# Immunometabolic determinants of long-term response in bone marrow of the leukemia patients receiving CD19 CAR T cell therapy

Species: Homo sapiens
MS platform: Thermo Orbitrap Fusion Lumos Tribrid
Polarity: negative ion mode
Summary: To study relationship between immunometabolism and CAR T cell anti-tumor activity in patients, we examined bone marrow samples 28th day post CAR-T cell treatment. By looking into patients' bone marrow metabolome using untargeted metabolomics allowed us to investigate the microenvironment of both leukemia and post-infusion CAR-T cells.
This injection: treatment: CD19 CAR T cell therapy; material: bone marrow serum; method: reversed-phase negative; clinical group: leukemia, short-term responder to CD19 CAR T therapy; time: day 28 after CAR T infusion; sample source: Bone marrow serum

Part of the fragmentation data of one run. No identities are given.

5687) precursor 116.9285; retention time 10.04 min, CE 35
[99.925,999],
[116.928,592]

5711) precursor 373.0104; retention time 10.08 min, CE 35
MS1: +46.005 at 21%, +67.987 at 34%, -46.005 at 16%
[228.989,999],
[248.995,664],
[269.002,297],
[83.930,282],
[178.992,110],
[84.931,109],
[198.998,79],
[264.990,68],
[87.008,65],
[92.995,63],
[289.008,58],
[68.995,54],
[329.156,53],
[266.986,50],
[113.061,49],
[116.995,48],
[112.985,48],
[216.989,46],
[200.997,46],
[59.013,46],
[292.984,42],
[268.986,41]

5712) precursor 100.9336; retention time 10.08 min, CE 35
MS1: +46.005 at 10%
[100.933,999],
[83.930,698],
[57.034,55]

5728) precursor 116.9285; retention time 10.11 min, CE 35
[99.925,999],
[116.928,571]

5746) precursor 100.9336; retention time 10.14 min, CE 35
[100.933,999],
[83.930,548],
[57.034,66]

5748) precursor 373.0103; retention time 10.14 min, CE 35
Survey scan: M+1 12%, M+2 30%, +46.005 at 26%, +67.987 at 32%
[228.988,999],
[248.995,637],
[269.001,245],
[83.930,196],
[178.992,108],
[198.998,93],
[92.995,92],
[112.985,79],
[84.930,77],
[264.989,63],
[68.995,58],
[154.992,57],
[266.986,54],
[312.989,51],
[59.013,49],
[108.990,46],
[332.997,45],
[152.996,44],
[216.988,44],
[204.989,43],
[289.008,43],
[247.000,40],
[116.995,40],
[143.107,40]

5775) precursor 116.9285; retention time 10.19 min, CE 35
[99.925,999],
[116.928,590]

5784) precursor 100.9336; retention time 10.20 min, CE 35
[100.933,999],
[83.930,715],
[57.034,43]

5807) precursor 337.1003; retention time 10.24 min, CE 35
[117.034,999],
[116.995,147],
[166.992,106],
[337.099,98],
[232.984,94],
[204.989,76],
[154.992,74],
[228.989,71],
[92.995,66],
[276.989,56],
[256.983,56],
[193.007,47],
[186.998,45]

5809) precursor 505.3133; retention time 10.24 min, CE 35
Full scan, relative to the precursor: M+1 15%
[280.235,999],
[279.232,421],
[224.068,122],
[78.959,94],
[505.312,85],
[168.042,40]

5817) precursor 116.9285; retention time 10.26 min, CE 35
[99.925,999],
[116.928,599]

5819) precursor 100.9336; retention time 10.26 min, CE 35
[100.933,999],
[83.930,691],
[57.034,60],
[41.003,29]

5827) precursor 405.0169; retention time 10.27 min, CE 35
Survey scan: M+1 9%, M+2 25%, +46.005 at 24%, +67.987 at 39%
[240.988,999],
[260.994,839],
[281.001,531],
[301.007,145],
[254.986,114],
[231.004,88],
[324.990,86],
[190.992,85],
[276.989,84],
[204.989,75],
[128.996,71],
[296.996,64],
[92.995,60],
[116.995,59],
[256.983,59],
[68.995,56],
[232.984,56],
[154.992,56],
[278.986,52],
[321.015,52],
[261.999,48],
[146.988,46],
[108.990,46],
[112.985,46],
[164.996,46],
[384.989,46],
[188.997,43],
[228.988,43]

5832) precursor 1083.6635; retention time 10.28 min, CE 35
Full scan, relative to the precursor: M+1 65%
[279.231,999],
[504.308,961],
[564.328,202],
[224.068,90]

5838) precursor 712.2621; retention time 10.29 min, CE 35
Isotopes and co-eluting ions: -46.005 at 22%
[102.933,999],
[146.923,580],
[192.928,219],
[130.939,114],
[148.938,100],
[78.959,88],
[86.949,54],
[224.068,44]

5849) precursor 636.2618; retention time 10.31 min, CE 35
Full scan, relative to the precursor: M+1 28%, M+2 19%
[116.928,999]

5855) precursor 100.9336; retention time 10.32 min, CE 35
[100.933,999],
[83.930,703],
[57.034,50]

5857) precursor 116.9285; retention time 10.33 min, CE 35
[99.925,999],
[116.928,565]

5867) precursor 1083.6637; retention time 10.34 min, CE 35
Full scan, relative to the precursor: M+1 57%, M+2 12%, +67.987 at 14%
[279.231,999],
[504.308,953],
[564.329,181],
[224.068,89]

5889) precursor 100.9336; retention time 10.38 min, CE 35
[100.933,999],
[83.930,720]

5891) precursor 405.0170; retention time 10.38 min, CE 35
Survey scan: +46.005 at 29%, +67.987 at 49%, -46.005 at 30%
[240.989,999],
[260.995,725],
[281.001,464],
[301.008,113],
[231.004,81],
[68.995,76],
[324.991,75],
[304.985,71],
[112.985,71],
[254.987,67],
[204.989,65],
[92.995,61],
[228.989,59],
[210.999,56],
[132.990,55],
[276.990,48],
[146.987,48],
[259.001,46],
[190.992,43],
[154.992,42],
[116.995,41]

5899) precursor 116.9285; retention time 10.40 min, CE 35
[99.925,999],
[116.928,594]

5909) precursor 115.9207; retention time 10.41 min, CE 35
[99.925,999],
[115.920,513]

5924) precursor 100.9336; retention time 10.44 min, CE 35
[100.933,999],
[83.930,723],
[57.034,39]

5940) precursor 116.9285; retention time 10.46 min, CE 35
[99.925,999],
[116.928,540]

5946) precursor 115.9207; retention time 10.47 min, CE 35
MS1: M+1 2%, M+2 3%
[99.925,999],
[115.920,549],
[83.930,43]

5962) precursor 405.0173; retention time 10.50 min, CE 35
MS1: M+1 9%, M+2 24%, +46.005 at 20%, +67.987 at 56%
[240.989,999],
[260.995,784],
[281.001,490],
[301.008,124],
[112.985,97],
[254.986,92],
[92.995,88],
[68.995,83],
[276.989,79],
[231.005,77],
[154.992,73],
[166.992,66],
[324.990,65],
[278.986,59],
[228.989,58],
[296.996,58],
[304.985,58],
[146.987,52],
[232.983,47],
[116.995,46],
[128.996,46],
[186.999,45],
[233.003,45],
[210.999,44],
[217.009,44],
[170.987,43],
[284.979,43],
[190.992,41]

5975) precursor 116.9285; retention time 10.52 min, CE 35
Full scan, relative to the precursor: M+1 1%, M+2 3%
[99.925,999],
[116.928,613]

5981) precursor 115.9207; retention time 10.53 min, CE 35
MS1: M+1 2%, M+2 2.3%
[99.925,999],
[115.920,535]

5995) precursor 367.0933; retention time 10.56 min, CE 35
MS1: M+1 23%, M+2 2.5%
[340.100,999],
[202.058,356],
[201.054,320],
[228.074,270],
[173.060,229],
[244.983,215],
[200.046,208],
[174.063,191],
[216.988,189],
[200.079,186],
[178.992,174],
[227.070,174],
[186.031,153],
[213.051,142],
[187.035,125],
[264.990,117],
[199.076,100],
[172.048,97],
[96.959,92],
[184.052,90],
[210.063,84],
[171.045,83],
[199.039,79],
[175.861,78],
[212.047,73],
[188.043,72],
[185.056,70],
[154.992,68]

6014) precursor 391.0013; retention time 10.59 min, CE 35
[266.986,999],
[216.989,377],
[286.992,318],
[255.838,295],
[229.859,220],
[228.861,195],
[347.295,176],
[153.913,145],
[255.850,128],
[239.855,126],
[116.995,125],
[210.850,85],
[68.995,85],
[59.013,80],
[211.848,78],
[254.841,76],
[283.833,74],
[262.994,71],
[169.908,71],
[245.854,69],
[112.985,68],
[264.989,67],
[178.992,63],
[307.000,60],
[152.915,59],
[302.985,53],
[114.949,53],
[330.981,50]

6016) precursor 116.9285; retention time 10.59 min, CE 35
[99.925,999],
[116.928,560]

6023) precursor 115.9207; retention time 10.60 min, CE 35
[99.925,999],
[115.920,547]

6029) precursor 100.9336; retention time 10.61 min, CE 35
[100.933,999],
[83.930,606],
[57.034,35]

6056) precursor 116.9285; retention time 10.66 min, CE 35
[99.925,999],
[116.928,578]

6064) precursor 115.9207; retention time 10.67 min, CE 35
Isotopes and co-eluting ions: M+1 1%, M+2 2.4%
[99.925,999],
[115.920,539]

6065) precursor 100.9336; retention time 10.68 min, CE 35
[100.933,999],
[83.930,713],
[57.034,41]

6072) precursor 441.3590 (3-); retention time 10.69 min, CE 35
[441.357,999],
[405.336,146],
[423.347,140],
[361.346,59],
[316.982,55],
[381.336,36],
[397.367,34],
[336.989,30],
[380.976,18],
[379.356,16],
[420.990,16],
[424.350,16],
[266.985,14],
[360.990,14],
[400.983,13],
[340.984,12],
[297.015,12],
[277.008,12],
[356.995,11],
[149.616,11],
[149.626,11],
[406.340,11],
[352.982,11],
[341.002,9],
[257.002,9],
[401.005,9],
[314.986,8],
[317.021,8]

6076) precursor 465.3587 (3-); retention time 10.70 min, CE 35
[465.357,999],
[447.347,170],
[405.336,140],
[421.368,109],
[300.990,33],
[320.996,26],
[341.002,21],
[448.350,17],
[403.357,16],
[429.336,14],
[406.340,13],
[280.983,12],
[361.008,11],
[422.371,10],
[281.020,10],
[272.995,9],
[349.273,8],
[261.014,7],
[301.027,7],
[384.990,7]

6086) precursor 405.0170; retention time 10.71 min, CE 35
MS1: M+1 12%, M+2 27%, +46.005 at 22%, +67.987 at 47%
[240.988,999],
[260.994,746],
[281.001,499],
[301.007,142],
[204.988,81],
[92.995,78],
[278.985,76],
[254.985,70],
[276.988,68],
[112.985,66],
[228.989,54],
[256.984,54],
[284.978,53],
[154.992,53],
[361.312,51],
[304.984,50],
[216.989,48],
[116.928,47],
[68.995,45],
[324.990,43],
[116.995,42],
[212.997,41]

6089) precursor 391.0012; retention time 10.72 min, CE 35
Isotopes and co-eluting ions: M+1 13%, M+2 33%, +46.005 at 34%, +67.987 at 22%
[266.986,999],
[216.989,423],
[286.992,304],
[347.295,185],
[255.838,169],
[228.861,118],
[116.995,106],
[229.859,103],
[153.913,82],
[239.855,70],
[211.848,70],
[68.995,61],
[92.995,61],
[59.014,53],
[306.999,53],
[255.851,52],
[210.851,51],
[262.993,50],
[108.990,50],
[264.990,49],
[330.980,48],
[282.998,46],
[202.993,45],
[207.006,44],
[112.985,43],
[132.990,43],
[329.285,42],
[128.996,42]

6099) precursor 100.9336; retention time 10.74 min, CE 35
[100.933,999],
[83.930,663]

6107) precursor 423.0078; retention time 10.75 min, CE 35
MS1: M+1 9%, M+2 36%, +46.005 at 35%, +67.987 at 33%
[278.985,999],
[298.992,484],
[318.998,177],
[248.995,152],
[228.989,140],
[92.995,115],
[112.985,101],
[256.984,89],
[314.986,77],
[116.995,75],
[108.990,63],
[182.987,63],
[128.996,60],
[204.990,59],
[266.986,58],
[68.995,57],
[279.989,57],
[226.992,56],
[250.993,56],
[94.995,55],
[255.003,52],
[132.990,52],
[276.989,51],
[152.996,51],
[214.993,50],
[202.992,48],
[302.986,48],
[258.981,45]

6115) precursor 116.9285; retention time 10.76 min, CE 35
[99.925,999],
[116.928,592]

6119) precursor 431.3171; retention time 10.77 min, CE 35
[431.316,999],
[267.004,182],
[246.998,179],
[222.998,152],
[87.008,130],
[287.010,126],
[266.987,122],
[278.985,119],
[240.989,119],
[306.980,114],
[97.065,105],
[190.992,104],
[243.004,102],
[68.995,92],
[202.992,91],
[218.987,89],
[238.993,88],
[92.995,88],
[59.013,86],
[264.990,85],
[108.990,83],
[246.982,80],
[226.993,79],
[112.985,78],
[413.306,74],
[387.327,74],
[116.995,74],
[256.984,71]

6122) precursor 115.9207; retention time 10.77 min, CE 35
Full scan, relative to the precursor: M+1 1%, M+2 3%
[99.925,999],
[115.920,539]

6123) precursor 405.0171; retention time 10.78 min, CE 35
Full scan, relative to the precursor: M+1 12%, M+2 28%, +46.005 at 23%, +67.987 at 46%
[240.988,999],
[260.995,743],
[281.001,489],
[361.310,124],
[254.985,111],
[301.007,89],
[112.985,78],
[231.004,78],
[92.995,76],
[216.989,71],
[116.995,70],
[278.985,63],
[252.989,57],
[68.995,54],
[204.989,53],
[190.992,51],
[146.987,49],
[154.992,47],
[324.989,47],
[284.978,43],
[210.998,43],
[256.983,42],
[128.996,42],
[276.989,42],
[304.984,42],
[142.992,41]

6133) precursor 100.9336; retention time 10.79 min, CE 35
[100.933,999],
[83.930,681],
[57.034,28]

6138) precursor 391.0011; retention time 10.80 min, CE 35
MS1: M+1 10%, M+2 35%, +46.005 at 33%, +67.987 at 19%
[266.985,999],
[216.989,377],
[286.992,284],
[347.295,173],
[255.838,127],
[59.013,125],
[116.995,100],
[229.859,97],
[112.985,83],
[228.861,76],
[92.995,68],
[244.984,66],
[302.986,64],
[264.989,60],
[153.913,55],
[262.993,54],
[214.993,53],
[306.998,53],
[238.993,53],
[128.996,50],
[246.999,48],
[108.990,48],
[68.995,47],
[223.170,46],
[146.987,45],
[132.990,44],
[182.987,44],
[310.994,43]

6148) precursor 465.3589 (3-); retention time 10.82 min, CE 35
[465.357,999],
[421.368,186],
[447.347,165],
[300.990,155],
[320.996,140],
[341.002,97],
[280.983,65],
[361.008,57],
[272.995,55],
[261.013,37],
[281.020,36],
[405.337,35],
[301.026,32],
[403.357,31],
[404.997,29],
[445.011,28],
[301.993,27],
[364.983,25],
[384.989,25],
[321.032,24],
[252.988,22],
[293.001,22],
[340.982,22],
[149.620,21],
[381.015,21],
[425.006,20],
[255.005,20],
[342.005,19]

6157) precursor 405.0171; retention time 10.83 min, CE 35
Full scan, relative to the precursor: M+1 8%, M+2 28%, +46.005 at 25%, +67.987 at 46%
[240.989,999],
[260.995,781],
[281.001,548],
[301.008,125],
[254.986,121],
[92.995,119],
[231.005,103],
[361.311,78],
[296.996,77],
[276.989,75],
[112.985,73],
[278.986,69],
[324.990,68],
[68.995,64],
[204.989,62],
[190.993,60],
[238.994,60],
[233.002,59],
[116.995,58],
[108.990,56],
[116.928,55],
[218.987,52],
[94.995,52],
[216.989,50],
[256.984,50],
[152.997,49],
[154.992,49],
[210.999,45]
